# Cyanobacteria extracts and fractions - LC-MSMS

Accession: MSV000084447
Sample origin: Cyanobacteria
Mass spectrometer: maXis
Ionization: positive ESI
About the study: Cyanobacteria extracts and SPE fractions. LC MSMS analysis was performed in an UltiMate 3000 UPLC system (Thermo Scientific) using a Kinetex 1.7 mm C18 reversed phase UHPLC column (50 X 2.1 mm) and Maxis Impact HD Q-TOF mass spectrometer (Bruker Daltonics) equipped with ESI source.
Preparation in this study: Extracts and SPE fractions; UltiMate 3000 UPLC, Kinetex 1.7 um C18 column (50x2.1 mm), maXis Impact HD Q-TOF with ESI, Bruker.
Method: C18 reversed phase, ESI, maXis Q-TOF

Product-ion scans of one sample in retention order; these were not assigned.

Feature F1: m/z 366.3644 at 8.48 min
mz,intensity
284.281,100
366.364,31
285.285,15
199.945,9
165.953,3
166.962,2
102.059,2
88.042,2
130.132,1
286.289,1
198.169,1

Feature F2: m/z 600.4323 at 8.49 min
mz,intensity
173.131,100
115.082,53
282.267,47
584.524,41
597.422,20
231.179,19
598.442,18
598.402,15
264.252,15
566.513,14
311.205,13
585.529,13
117.062,13
300.277,13
429.279,12
80.997,12
371.229,11
185.113,11

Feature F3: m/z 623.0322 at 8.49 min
mz,intensity
623.031,100
540.004,78
477.985,29
558.014,25
475.989,17
393.963,17
455.983,15
413.971,11
415.965,11
541.006,9
331.941,8
351.950,7
289.932,4
478.982,4
457.977,4
621.435,4
620.444,4
290.914,4

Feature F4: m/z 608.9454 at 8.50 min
mz,intensity
355.061,100
607.423,48
223.045,29
606.471,23
173.131,20
371.091,20
284.997,19
356.059,16
115.081,15
372.095,13
605.436,12
359.018,12
117.062,12
429.079,11
605.498,10
468.398,10
594.536,9
299.048,9

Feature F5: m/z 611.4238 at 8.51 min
mz,intensity
611.423,100
355.060,6
223.046,2
356.062,2
284.994,2
371.092,2
609.429,2
357.057,1
359.018,1
299.050,1
608.466,1
173.132,1
225.025,1
372.090,1
115.082,1
373.087,1
429.080,1
594.546,1

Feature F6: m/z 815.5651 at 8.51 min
mz,intensity
815.565,100
813.569,6
117.062,2
812.549,2
355.062,2
175.110,1
814.049,1
679.470,1
771.584,1
505.331,1
186.103,1
563.378,1
447.289,1
157.079,1
621.415,1
634.578,1
813.484,1
795.552,1

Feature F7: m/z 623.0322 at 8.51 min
mz,intensity
623.033,100
540.005,84
477.986,33
558.016,28
393.963,20
475.989,19
455.983,18
413.970,12
331.943,11
541.008,10
415.967,10
351.951,8
621.470,6
289.930,5
457.978,5
353.945,4
620.457,4
621.438,4

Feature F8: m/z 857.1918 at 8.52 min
mz,intensity
857.192,100
855.229,25
441.293,11
355.060,7
855.602,5
357.059,5
854.634,4
615.491,4
356.061,4
223.047,3
442.297,3
299.052,2
855.491,2
629.476,2
841.517,2
616.500,2
429.085,2
359.021,2

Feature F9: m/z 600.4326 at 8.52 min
mz,intensity
597.405,100
173.131,87
598.404,57
597.473,50
598.462,48
596.903,32
115.080,25
597.903,18
487.322,17
584.516,17
123.050,16
233.161,16
282.266,15
371.235,15
164.895,15
445.311,14
429.277,14
223.184,13

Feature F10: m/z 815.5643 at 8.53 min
mz,intensity
815.564,100
813.574,10
634.581,2
447.290,2
355.059,2
812.533,1
389.241,1
175.111,1
652.591,1
814.052,1
505.335,1
812.594,1
186.103,1
233.157,1
621.419,1
117.062,1
737.506,1
313.266,1

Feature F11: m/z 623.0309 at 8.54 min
mz,intensity
623.031,100
540.004,85
477.985,33
558.014,29
475.988,20
393.963,17
455.984,16
413.970,11
415.966,10
541.007,10
331.942,8
289.932,7
264.254,7
351.949,6
621.436,6
224.147,6
457.980,4
269.923,4

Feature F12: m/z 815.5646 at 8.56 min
mz,intensity
815.563,100
813.570,10
634.577,5
652.590,3
635.585,3
355.061,2
117.061,2
653.593,1
621.419,1
186.103,1
447.288,1
175.109,1
278.234,1
505.337,1
814.053,1
519.294,1
648.511,1
215.123,1

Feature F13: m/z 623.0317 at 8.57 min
mz,intensity
623.032,100
540.003,84
477.985,33
558.015,27
393.963,18
475.988,17
455.983,16
415.965,11
413.970,11
224.146,10
541.006,10
331.944,9
621.441,8
289.931,6
457.977,5
395.961,5
351.950,5
353.946,4

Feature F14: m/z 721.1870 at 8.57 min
mz,intensity
721.187,100
719.492,23
264.254,18
265.256,16
718.541,14
717.535,9
519.499,8
252.254,7
355.064,7
282.263,5
457.301,5
287.000,5
357.058,5
223.044,5
361.016,5
718.479,5
301.044,4
356.060,4

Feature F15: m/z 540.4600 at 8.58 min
mz,intensity
313.263,100
314.265,25
497.277,22
499.273,21
282.266,13
142.913,11
210.164,10
537.440,10
498.287,8
355.059,8
228.178,7
538.450,7
109.071,6
284.998,6
538.402,6
441.209,6
223.046,6
311.285,5

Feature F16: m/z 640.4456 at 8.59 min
mz,intensity
640.445,100
355.060,8
237.062,4
371.093,3
356.061,3
299.048,2
223.046,2
284.995,1
359.020,1
173.131,1
429.084,1
357.060,1
637.443,1
281.035,1
297.070,1
238.063,1
192.118,1
225.025,1

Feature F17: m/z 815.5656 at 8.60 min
mz,intensity
815.562,100
813.554,11
634.578,8
313.261,4
652.588,4
539.285,4
812.254,4
340.346,3
337.262,3
635.580,2
813.645,2
813.255,2
814.054,2
812.582,2
812.533,2
519.295,2
653.587,2
157.099,1

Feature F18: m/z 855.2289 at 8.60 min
mz,intensity
855.228,100
615.495,54
616.501,16
841.515,16
631.495,14
853.583,12
852.572,8
851.584,7
353.259,6
441.294,6
852.630,6
313.263,6
355.060,6
377.257,5
632.497,5
629.469,5
579.277,4
842.510,4

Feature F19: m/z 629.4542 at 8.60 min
mz,intensity
355.060,100
173.131,91
115.082,48
223.046,41
356.062,34
371.092,27
231.177,26
299.049,24
117.061,23
224.147,22
357.058,21
627.492,18
284.995,18
359.021,16
180.115,15
429.274,13
429.080,12
371.234,12

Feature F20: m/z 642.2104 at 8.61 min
mz,intensity
640.445,100
355.061,45
237.063,34
299.049,18
356.062,16
284.996,15
359.019,10
223.046,10
371.092,8
357.059,8
281.038,7
238.063,7
266.985,7
225.025,6
300.049,5
429.083,5
341.008,4
73.011,3

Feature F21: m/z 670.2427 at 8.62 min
mz,intensity
355.060,100
359.019,87
239.078,44
299.048,42
225.025,38
360.018,38
667.405,34
356.061,34
284.995,34
237.063,33
167.032,31
341.006,30
149.019,30
667.477,25
429.084,24
361.015,21
640.446,21
221.066,21

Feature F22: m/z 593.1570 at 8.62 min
mz,intensity
355.060,100
284.996,66
299.049,56
239.078,35
356.061,34
266.984,27
281.038,21
221.066,20
357.059,19
300.050,16
418.989,16
149.020,16
285.997,15
167.032,15
73.010,12
225.025,11
400.978,11
286.995,8

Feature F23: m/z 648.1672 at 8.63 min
mz,intensity
648.167,100
357.058,13
358.059,10
237.062,9
239.060,8
356.062,8
238.063,7
355.060,5
301.048,4
286.994,4
359.058,4
300.050,4
299.050,4
302.047,3
361.018,3
240.061,3
285.996,3
284.997,3

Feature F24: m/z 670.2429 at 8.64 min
mz,intensity
355.060,100
299.048,59
359.019,58
239.077,52
237.062,52
167.032,48
149.020,45
356.061,39
284.996,38
225.027,34
300.049,27
221.067,26
181.049,24
360.019,24
418.988,23
357.057,23
163.037,21
400.978,21

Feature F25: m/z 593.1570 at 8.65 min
mz,intensity
355.060,100
284.996,70
299.049,58
239.078,40
356.061,34
266.985,29
281.037,22
221.066,21
357.058,20
285.997,19
149.019,17
167.032,17
73.011,15
418.988,15
300.050,14
400.978,12
225.025,12
286.994,10

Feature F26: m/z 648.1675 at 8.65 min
mz,intensity
648.167,100
357.059,12
358.059,10
237.062,8
356.060,8
239.061,8
301.047,6
238.063,5
355.061,5
286.994,5
300.050,4
359.057,4
299.051,3
284.996,3
240.061,3
361.019,3
223.045,3
302.048,3

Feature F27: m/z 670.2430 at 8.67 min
mz,intensity
359.018,100
355.060,79
167.033,61
299.050,59
239.079,51
149.020,51
284.996,45
341.008,43
360.018,35
221.065,35
225.025,34
418.988,32
361.021,32
640.448,30
356.062,28
142.912,28
429.081,28
400.978,27

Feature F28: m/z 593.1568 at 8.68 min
mz,intensity
355.060,100
284.996,83
299.049,73
239.078,46
266.984,40
356.060,35
281.038,22
285.996,21
221.066,21
149.019,20
300.048,20
357.056,19
167.033,19
400.978,17
225.027,16
418.989,15
73.011,14
240.080,13

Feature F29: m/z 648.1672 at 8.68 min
mz,intensity
648.166,100
357.057,19
358.059,16
645.493,15
508.394,14
237.062,13
239.060,10
356.061,8
300.054,8
355.059,8
301.046,7
646.526,7
299.048,7
359.056,7
646.479,7
459.323,7
286.993,7
302.046,6

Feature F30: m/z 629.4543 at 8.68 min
mz,intensity
173.130,100
627.485,56
115.082,48
355.061,33
429.276,17
371.231,17
231.178,16
369.253,14
185.112,14
371.090,13
299.049,13
117.062,13
356.063,13
626.427,11
357.056,11
174.134,11
223.046,11
311.207,10

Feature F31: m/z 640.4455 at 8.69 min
mz,intensity
640.445,100
355.060,14
237.062,7
299.049,4
356.061,3
371.092,3
359.020,2
223.045,2
284.997,2
429.083,1
281.036,1
357.060,1
173.131,1
238.063,1
297.070,1
341.007,1
637.467,1
225.027,1

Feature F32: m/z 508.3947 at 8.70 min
mz,intensity
508.394,100
230.158,80
422.430,19
464.442,18
231.161,14
174.126,9
423.433,6
465.445,6
324.315,3
296.281,2
232.160,2
123.088,2
196.109,1
506.399,1
95.053,1
424.433,1
313.264,1
325.316,1

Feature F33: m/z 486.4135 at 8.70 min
mz,intensity
313.262,100
230.157,45
156.113,21
314.265,20
468.400,17
174.126,12
257.233,7
231.160,7
469.404,6
109.070,5
239.219,4
484.395,4
100.044,4
85.068,3
118.058,3
95.051,3
315.268,3
83.051,3

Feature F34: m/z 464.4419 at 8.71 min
mz,intensity
422.429,100
464.442,34
423.433,32
296.281,19
324.315,9
299.051,6
424.439,5
225.024,5
223.046,4
297.285,4
282.304,3
325.319,3
281.038,3
95.054,3
109.071,3
405.405,3
300.052,2
141.102,2

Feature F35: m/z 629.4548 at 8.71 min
mz,intensity
627.478,100
173.130,91
355.060,77
115.082,50
117.061,31
223.045,31
625.927,30
299.053,26
626.424,26
231.180,22
371.091,18
356.059,16
174.136,14
429.276,13
357.056,13
371.239,13
487.327,13
328.197,12

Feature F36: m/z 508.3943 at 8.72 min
mz,intensity
230.158,100
508.395,64
231.161,13
174.127,10
156.114,4
422.433,4
464.445,3
100.044,1
175.130,1
252.142,1
423.437,1
121.072,1
262.235,1

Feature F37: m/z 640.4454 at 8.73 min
mz,intensity
640.445,100
355.060,21
237.062,12
299.049,6
356.061,6
371.092,5
223.046,4
359.019,4
284.997,3
429.084,3
238.065,3
357.057,2
637.467,2
281.037,2
638.456,2
445.111,2
225.025,2
224.047,1

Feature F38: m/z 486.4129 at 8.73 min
mz,intensity
484.285,100
313.262,70
230.158,46
314.265,17
156.115,14
174.126,13
468.399,9
244.064,9
484.395,6
239.218,5
231.160,5
316.090,4
257.234,4
85.067,4
466.457,4
118.058,3
95.053,3
109.070,3

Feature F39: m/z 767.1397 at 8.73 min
mz,intensity
767.141,100
764.559,20
765.552,15
591.500,10
357.057,9
356.059,7
313.264,7
763.573,6
765.029,5
763.526,5
353.260,5
355.059,4
358.061,4
281.039,4
223.047,3
299.042,3
765.479,3
359.016,3

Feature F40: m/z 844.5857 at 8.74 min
mz,intensity
844.585,100
842.157,3
842.578,3
841.159,2
117.061,2
841.579,2
843.073,2
186.103,2
175.109,2
447.285,1
157.097,1
505.334,1
621.411,1
215.125,1
233.161,1
563.371,1
841.516,1
737.507,1

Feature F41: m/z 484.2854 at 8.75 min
mz,intensity
484.285,100
244.063,6
316.091,4
313.264,3
254.232,2
230.157,1
317.096,1
156.113,1
468.401,1
137.055,1
481.380,1
245.067,1
150.065,1
226.200,1
95.003,1
212.099,1
262.074,1

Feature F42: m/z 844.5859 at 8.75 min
mz,intensity
844.585,100
842.164,3
842.563,3
841.159,2
841.577,2
117.061,2
233.158,1
186.103,1
175.112,1
157.080,1
389.247,1
447.287,1
843.077,1
679.461,1
563.372,1
842.101,1
795.556,1
737.506,1

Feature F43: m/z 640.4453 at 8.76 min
mz,intensity
640.445,100
355.060,32
237.062,20
299.050,9
371.093,9
356.060,8
359.022,7
284.997,6
637.444,5
342.231,5
357.059,5
429.082,4
223.044,4
638.448,4
238.060,4
297.070,4
339.107,3
373.081,3

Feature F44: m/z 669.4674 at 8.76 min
mz,intensity
669.467,100
359.020,6
429.080,3
360.017,2
355.059,2
666.420,2
225.025,2
341.008,2
667.441,2
239.081,2
173.132,2
667.516,1
167.034,1
430.081,1
361.017,1
284.996,1
149.018,1
231.177,1

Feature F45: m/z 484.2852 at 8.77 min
mz,intensity
484.285,100
244.064,7
316.089,4
95.001,1
245.069,1
137.054,1
150.064,1
262.077,1
246.060,1
317.091,1

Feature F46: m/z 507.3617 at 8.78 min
mz,intensity
156.114,100
262.238,36
222.080,12
100.044,11
157.117,10
263.241,8
280.250,5
462.299,4
250.235,3
463.305,2
223.084,2
224.077,1
230.157,1
94.031,1
294.107,1

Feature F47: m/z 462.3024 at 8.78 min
mz,intensity
156.114,100
222.080,28
299.049,14
225.026,12
100.044,12
157.116,10
422.429,8
223.045,8
281.037,5
223.084,4
459.360,4
254.058,3
423.434,2
224.080,2
212.182,2
226.024,2
190.103,2
167.969,2

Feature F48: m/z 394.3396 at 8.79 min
mz,intensity
394.339,100
134.069,11
323.250,3
322.241,2
135.073,1
324.255,1

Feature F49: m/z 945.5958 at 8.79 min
mz,intensity
484.285,100
485.288,28
486.284,11
781.192,6
782.191,3
487.288,2
783.190,2

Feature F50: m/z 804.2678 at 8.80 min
mz,intensity
355.060,100
541.119,91
467.097,63
299.050,62
359.021,54
359.044,46
542.118,39
356.060,38
371.092,36
429.082,33
223.046,27
281.037,27
468.098,27
543.118,26
149.020,22
360.021,22
300.050,21
469.096,21

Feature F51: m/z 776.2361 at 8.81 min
mz,intensity
355.061,100
299.049,40
356.061,36
359.019,34
371.092,32
223.046,28
429.083,23
357.059,21
284.996,20
281.037,17
341.008,15
372.093,12
360.020,11
300.050,11
430.084,10
297.070,10
225.026,10
445.115,9

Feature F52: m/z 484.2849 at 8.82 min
mz,intensity
254.233,100
282.266,52
226.199,47
255.236,26
484.284,18
227.202,14
283.270,12
198.165,11
271.260,11
310.299,10
253.248,9
225.215,6
281.283,6
243.228,5
299.293,5
311.301,4
256.240,3
481.377,3

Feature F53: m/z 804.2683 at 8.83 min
mz,intensity
355.061,100
299.050,88
359.020,57
541.119,42
356.061,38
429.083,35
300.050,33
371.092,31
281.038,31
360.020,28
467.097,27
167.032,25
301.048,25
223.046,24
149.020,23
239.078,22
415.030,21
225.025,21

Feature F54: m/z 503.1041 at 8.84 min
mz,intensity
299.049,100
281.037,45
149.020,37
167.032,30
344.967,24
300.050,23
301.047,19
147.039,17
415.032,14
326.956,11
283.019,11
359.019,11
282.038,10
150.020,8
239.080,7
221.065,5
168.033,5
341.004,5

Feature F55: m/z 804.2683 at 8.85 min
mz,intensity
355.061,100
299.049,77
359.020,57
541.120,51
371.092,38
429.083,35
281.037,34
356.062,33
467.098,32
223.047,31
300.050,29
542.119,23
301.048,22
149.020,22
239.079,21
167.032,20
225.026,20
341.008,20

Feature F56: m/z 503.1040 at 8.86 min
mz,intensity
299.049,100
313.263,66
281.039,39
149.019,38
404.311,31
167.031,31
300.050,24
314.267,24
344.965,21
147.039,17
283.017,15
166.060,14
501.369,14
73.010,14
301.046,13
359.019,12
501.420,12
282.038,11

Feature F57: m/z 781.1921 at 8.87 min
mz,intensity
781.191,100
355.061,14
357.059,13
356.061,12
299.050,8
223.046,6
359.019,6
361.017,6
284.997,5
301.047,5
360.020,4
300.050,4
358.059,4
373.090,4
431.081,4
371.092,3
372.093,3
225.029,3

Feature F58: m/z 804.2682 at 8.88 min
mz,intensity
355.061,100
541.120,76
467.098,58
299.048,52
359.046,43
359.022,42
542.119,36
356.061,30
371.092,30
223.046,28
429.084,28
281.036,25
543.117,25
167.032,20
357.058,20
284.997,18
430.085,18
300.051,17

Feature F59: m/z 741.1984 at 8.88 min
mz,intensity
299.049,100
359.019,53
281.037,39
149.020,30
415.030,29
239.078,27
300.050,27
167.032,27
262.238,26
225.025,22
355.061,22
341.007,21
360.020,18
344.967,16
221.066,15
301.048,14
147.040,12
416.030,12

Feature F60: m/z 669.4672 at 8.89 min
mz,intensity
669.467,100
359.019,2
173.131,2
355.060,2
115.082,1
429.083,1
341.010,1
239.079,1
360.019,1
231.178,1
666.423,1
299.050,1
356.061,1
225.026,1
667.415,1
167.032,1
430.084,1
149.020,1

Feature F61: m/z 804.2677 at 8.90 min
mz,intensity
355.061,100
541.119,66
359.022,59
299.049,53
467.099,52
542.119,42
356.062,36
543.117,32
429.083,30
371.091,30
223.046,29
281.037,25
468.100,25
357.059,25
301.047,20
300.050,20
149.019,20
239.078,18

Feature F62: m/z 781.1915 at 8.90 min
mz,intensity
781.191,100
355.060,13
357.059,13
356.061,10
299.050,7
359.019,5
223.046,5
301.047,5
361.017,5
300.051,4
371.092,4
373.090,4
284.996,4
360.020,4
358.058,4
431.080,4
372.094,3
281.037,2

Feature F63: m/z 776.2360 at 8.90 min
mz,intensity
355.060,100
299.049,42
359.020,35
356.061,34
223.046,30
371.092,30
429.083,21
284.996,20
357.058,20
281.037,15
341.008,13
372.093,11
300.050,11
360.020,11
225.026,10
430.084,10
297.069,9
167.032,7

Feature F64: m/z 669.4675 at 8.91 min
mz,intensity
669.467,100
359.018,4
429.083,2
173.130,2
355.058,2
341.008,1
239.077,1
667.428,1
360.020,1
149.020,1
115.083,1
225.026,1
299.049,1
666.420,1
430.080,1
667.493,1
223.042,1
431.081,1

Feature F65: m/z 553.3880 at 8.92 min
mz,intensity
313.169,100
553.388,47
314.173,18
315.167,6
263.183,6
312.160,2
264.187,1

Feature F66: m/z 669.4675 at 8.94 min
mz,intensity
669.466,100
359.018,11
355.062,6
429.080,4
299.049,4
356.058,3
239.078,3
341.009,3
667.423,3
666.424,3
284.997,2
360.019,2
430.083,2
225.025,2
361.020,2
221.067,2
667.513,2
666.527,2

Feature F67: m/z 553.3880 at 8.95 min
mz,intensity
313.169,100
553.387,44
314.172,17
263.183,6
315.167,5
312.161,2
264.187,1

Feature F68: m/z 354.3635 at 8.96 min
mz,intensity
354.365,100
284.995,17
169.967,8
352.344,6
89.045,6
91.022,6
83.050,6
268.972,5
206.918,5

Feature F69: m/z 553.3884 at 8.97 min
mz,intensity
313.169,100
553.388,44
314.172,16
263.184,7
264.254,6
315.169,4
550.629,3
346.231,3
312.163,2
262.239,2
551.361,2
355.059,1
299.048,1
149.999,1
536.507,1
264.188,1

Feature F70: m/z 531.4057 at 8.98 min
mz,intensity
104.970,100
237.062,68
311.087,19
225.025,19
238.062,12
529.454,11
345.199,10
239.074,8
72.992,7
106.966,7
241.021,6
163.036,6
181.048,6
85.067,6
359.018,6
122.982,6
223.044,6
105.971,5

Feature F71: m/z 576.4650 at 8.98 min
mz,intensity
104.970,100
264.254,52
265.258,43
347.235,38
346.231,31
345.200,30
531.405,25
531.361,19
348.231,18
573.441,14
573.488,13
122.981,13
574.474,13
273.172,13
265.047,12
85.067,12
532.410,11
532.362,10

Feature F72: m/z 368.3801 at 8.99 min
mz,intensity
368.380,100
312.314,15
130.131,11
256.248,4
313.317,3
131.134,1
257.252,1
128.116,1

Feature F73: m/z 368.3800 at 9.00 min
mz,intensity
368.380,100
312.315,16
130.131,14
256.248,6
313.318,3
131.135,1
257.252,1
128.116,1

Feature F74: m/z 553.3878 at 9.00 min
mz,intensity
313.169,100
553.387,48
314.172,19
264.254,15
346.231,12
262.236,11
550.625,6
315.165,6
263.241,5
280.250,4
263.183,4
551.630,3
355.060,2
265.260,2
551.422,2
223.046,2
142.915,2
312.160,1
